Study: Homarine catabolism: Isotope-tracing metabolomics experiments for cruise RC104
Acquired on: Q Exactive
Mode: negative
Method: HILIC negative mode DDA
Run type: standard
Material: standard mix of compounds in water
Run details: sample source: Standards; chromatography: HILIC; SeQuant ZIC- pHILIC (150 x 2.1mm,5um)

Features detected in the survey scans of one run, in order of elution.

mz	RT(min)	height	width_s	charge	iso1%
121.0283	22.73	3.9e4	13	-	-
125.0538	22.73	1.4e4	18	-	-
200.9568	22.75	2.2e4	16	-	-
147.0189	22.75	1.7e4	40	-	-
80.9155	22.75	1.3e4	14	-	-
212.1313	22.80	3.0e4	71	-	-
211.9117	22.80	1.7e4	26	-	-
252.9427	22.80	1.1e4	8	-	-
61.0359	22.82	4.5e4	10	-	-
235.0832	22.82	1.8e4	9	-	-
88.0027	22.82	1.7e4	41	-	-
132.0299	22.82	1.6e4	10	-	-
94.9858	22.82	1.5e4	30	-	-
266.9441	22.82	1.4e4	18	-	-
110.0364	22.82	1.2e4	17	-	-
154.9712	22.84	7.5e4	36	-	-
292.9233	22.84	1.5e4	50	-	-
225.0888	22.85	2.3e4	105	-	-
106.0472	22.85	1.6e4	23	-	-
218.1043	22.85	1.5e4	22	-	-
196.0720	22.85	1.5e4	15	-	-
227.0573	22.85	1.4e4	8	-	-
134.0541	22.85	1.3e4	17	-	-
250.9539	22.85	1.2e4	13	-	-
141.0294	22.88	4.9e4	32	-	-
119.0432	22.88	1.7e4	10	-	-
246.9297	22.88	1.3e4	9	-	-
172.0701	22.88	1.3e4	12	-	-
232.9238	22.90	1.4e4	13	-	-
146.0965	22.90	1.1e4	14	-	-
96.9960	22.92	2.7e4	27	-	-
212.0183	22.92	2.6e4	11	-	-
131.0433	22.92	2.1e4	28	-	-
114.0548	22.92	1.7e4	42	-	-
194.9604	22.92	1.7e4	61	-	-
112.0585	22.92	1.5e4	10	-	-
61.0022	22.94	2.2e4	35	-	-
252.9551	22.94	1.8e4	15	-	-
76.9811	22.94	1.8e4	21	-	-
212.9622	22.96	3.0e4	53	-	-
